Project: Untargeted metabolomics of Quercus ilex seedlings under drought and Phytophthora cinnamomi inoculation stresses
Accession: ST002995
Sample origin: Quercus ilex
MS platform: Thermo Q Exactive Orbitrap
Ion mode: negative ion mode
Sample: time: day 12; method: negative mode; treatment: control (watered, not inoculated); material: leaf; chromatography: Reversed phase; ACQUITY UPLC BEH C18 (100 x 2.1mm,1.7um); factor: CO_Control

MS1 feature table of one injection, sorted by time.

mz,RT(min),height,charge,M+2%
415.1608,7.13,8.1e5,-,-
501.1978,7.14,2.2e6,1,-
405.1765,7.14,1.2e6,1,-
593.1299,7.14,3.5e6,1,10
463.2550,7.14,3.3e6,1,-
452.1674,7.14,2.7e6,1,-
455.2133,7.14,1.0e6,1,-
531.2425,7.14,8.8e5,1,-
569.2025,7.15,4.2e6,1,-
575.2705,7.15,1.8e6,1,-
613.2862,7.15,1.8e6,1,-
627.2653,7.15,1.3e6,-,-
581.1869,7.15,9.2e5,-,-
537.1973,7.15,8.6e5,1,-
441.1377,7.16,5.0e6,1,3
601.3229,7.16,9.1e5,1,-
543.2080,7.16,3.3e6,1,-
727.2581,7.16,2.0e6,1,14
236.0961,7.16,1.3e6,-,-
809.3024,7.17,1.5e6,1,13
611.1952,7.17,1.3e6,1,-
463.2189,7.17,1.2e6,1,-
573.2182,7.17,1.4e6,1,-
411.1658,7.17,1.1e6,1,-
675.3592,7.17,8.5e5,1,-
419.2286,7.18,2.7e6,-,-
487.2165,7.18,1.2e6,1,-
577.1588,7.18,8.8e5,1,-
445.2075,7.18,3.5e6,1,-
543.1846,7.18,2.0e6,1,-
481.1852,7.18,9.5e5,-,-
577.1174,7.18,8.1e5,1,-
575.1953,7.19,4.4e6,1,-
503.2135,7.19,3.5e6,1,-
112.9816,7.19,2.9e6,-,-
463.1246,7.19,2.3e6,1,-
571.2002,7.19,1.1e6,1,-
603.1904,7.19,4.5e6,1,6
619.3332,7.19,1.4e6,1,-
587.1743,7.19,1.2e6,1,-
201.1131,7.19,1.0e6,-,-
589.2495,7.20,2.1e6,1,-
511.2177,7.20,1.7e6,1,-
531.1136,7.20,8.5e5,1,-
615.2444,7.20,7.0e6,1,9
489.1973,7.20,1.1e6,1,-
78.9590,7.21,2.2e6,-,-
152.9780,7.21,1.9e6,-,-
496.2090,7.21,1.1e6,-,-
641.2815,7.21,8.6e5,1,-
659.3642,7.22,1.0e6,1,-
91.0036,7.23,5.2e6,-,-
669.2163,7.23,1.4e6,1,-
477.2341,7.24,6.1e6,1,4
545.2216,7.24,5.6e6,1,-
555.2233,7.24,4.7e6,1,7
643.1657,7.24,1.2e6,1,-
601.2287,7.24,5.0e6,1,-
525.2337,7.24,4.1e6,1,-
589.2113,7.24,2.5e6,1,9
475.2183,7.24,2.3e6,1,-
195.0661,7.24,1.3e6,-,-
613.2861,7.24,1.3e6,1,-
533.2599,7.25,1.7e6,1,-
611.2707,7.25,9.6e5,1,-
629.1850,7.25,4.2e6,1,11
505.2291,7.25,1.6e6,1,14
441.1917,7.25,1.6e6,1,-
421.2806,7.25,1.5e6,1,-
615.2653,7.25,7.9e5,1,-
407.3012,7.26,4.3e6,1,4
575.2706,7.26,2.3e6,1,-
114.9896,7.26,1.9e6,-,-
475.2888,7.26,1.1e6,1,-
545.2001,7.27,5.2e6,1,5
483.2004,7.27,3.1e6,1,33
527.2497,7.27,2.0e6,1,-
567.3384,7.27,3.5e6,1,-
112.9820,7.27,2.8e6,-,-
579.1747,7.27,2.6e6,1,10
595.2391,7.27,2.2e6,1,-
635.3259,7.27,2.0e6,1,-
601.3225,7.27,1.2e6,1,-
613.1877,7.27,1.2e6,1,-
565.1590,7.27,1.1e6,1,-
499.1823,7.27,1.1e6,1,-
517.2287,7.27,9.7e5,1,-
535.2755,7.28,1.5e6,1,-
599.2339,7.28,1.0e6,1,-
593.1299,7.29,5.0e6,1,9
549.2548,7.29,4.8e6,1,-
593.2812,7.29,1.9e6,1,-
617.2426,7.29,1.4e6,1,-
629.2061,7.29,9.8e5,-,-
615.3378,7.29,9.4e5,1,-
491.2837,7.29,5.9e6,1,-
423.2963,7.29,5.3e6,1,5
509.2414,7.29,9.9e5,1,-
513.2312,7.30,3.6e6,1,-
571.2183,7.30,2.7e6,1,-
483.1848,7.30,1.2e6,1,-
415.1972,7.30,1.2e6,1,-
110.9757,7.31,3.6e6,-,-
373.1501,7.31,3.1e6,1,-
477.1978,7.31,9.7e5,1,-
266.9189,7.31,9.6e5,-,-
257.0819,7.32,2.0e6,1,-
371.0745,7.32,1.9e6,1,-
415.1609,7.33,1.1e6,1,-
625.2863,7.34,6.3e6,1,9
110.9757,7.34,3.5e6,-,-
669.2167,7.34,1.2e6,1,-
459.2233,7.34,8.9e5,1,-
619.2582,7.34,7.9e5,1,-
497.1796,7.35,7.1e6,1,28
601.2288,7.35,6.3e6,1,-
663.2632,7.35,2.2e6,1,-
579.1379,7.35,2.1e6,1,-
551.2704,7.35,1.9e6,1,-
496.2090,7.35,8.7e5,-,-
573.1850,7.35,8.4e5,1,-
593.1539,7.35,4.3e6,1,12
643.1830,7.35,2.9e6,1,11
969.4181,7.35,1.3e6,1,18
462.2059,7.35,9.6e5,-,-
167.1079,7.35,8.2e5,-,-
627.1666,7.36,1.7e6,1,-
659.3647,7.36,8.8e5,1,-
524.1983,7.36,1.7e6,1,-
407.3013,7.37,3.6e6,1,4
112.9813,7.37,2.7e6,-,-
475.2888,7.37,1.5e6,1,-
439.2371,7.37,9.7e5,1,-
405.2855,7.37,5.0e6,1,-
531.2429,7.37,9.3e5,1,-
110.9757,7.38,3.5e6,-,-
417.2128,7.38,2.8e6,1,-
473.2731,7.38,1.9e6,1,-
593.1872,7.38,1.9e6,1,-
547.1820,7.38,1.6e6,1,-
112.9816,7.38,2.9e6,-,-
597.2915,7.39,2.6e6,1,8
91.0036,7.39,5.0e6,-,-
577.1594,7.39,2.4e6,1,-
489.2342,7.39,1.8e6,1,27
469.2289,7.39,1.6e6,1,-
563.1435,7.39,8.6e5,-,-
481.1848,7.40,2.0e6,1,33
611.1721,7.40,1.0e6,-,-
333.1375,7.40,4.6e6,1,-
627.1884,7.40,1.5e6,1,-
445.2076,7.41,7.8e6,1,-
543.1846,7.41,4.2e6,1,-
535.2758,7.41,3.5e6,1,-
110.9757,7.41,3.3e6,-,-
505.2080,7.41,1.9e6,1,-
433.2076,7.41,1.6e6,-,-
599.2129,7.41,1.6e6,1,-
223.0975,7.41,1.2e6,1,-
551.2130,7.41,3.5e6,1,6
535.2544,7.41,3.3e6,1,-
415.1609,7.41,1.4e6,1,-
465.2705,7.41,9.2e5,1,-
441.2527,7.42,1.4e6,1,-
535.2022,7.42,1.0e6,1,-
593.1536,7.43,2.0e6,1,20
613.2857,7.43,1.2e6,1,-
559.1791,7.43,5.7e6,-,-
579.1402,7.43,1.1e6,1,-
91.0036,7.44,5.6e6,1,-
461.2030,7.44,4.5e6,1,5
497.1796,7.44,3.3e6,1,34
113.0242,7.44,1.1e6,-,-
507.2469,7.44,8.6e5,-,-
507.2390,7.44,7.8e5,-,-
503.2132,7.45,2.8e6,1,-
293.0877,7.45,1.9e6,-,-
507.2237,7.45,1.8e6,-,-
112.9879,7.45,6.2e6,-,-
565.1588,7.45,3.4e6,1,11
613.1876,7.45,2.1e6,-,-
248.9654,7.45,9.7e5,-,-
623.1863,7.45,9.1e5,-,-
405.2855,7.46,7.9e6,1,-
629.2043,7.46,3.0e6,1,20
627.1689,7.46,1.2e6,1,-
489.2683,7.46,1.2e6,-,-
255.1600,7.46,1.1e6,-,-
617.3176,7.47,1.7e6,1,-
633.3487,7.47,1.6e6,1,-
373.1500,7.47,2.7e6,1,-
473.2731,7.47,1.9e6,1,-
441.1378,7.47,8.7e5,-,-
421.2803,7.47,8.3e5,-,-
551.2497,7.48,5.6e6,1,6
407.3014,7.48,2.8e6,1,-
685.3798,7.48,2.6e6,1,-
581.2601,7.48,1.9e6,1,-
291.1213,7.48,9.6e5,-,-
459.1873,7.48,9.2e5,1,-
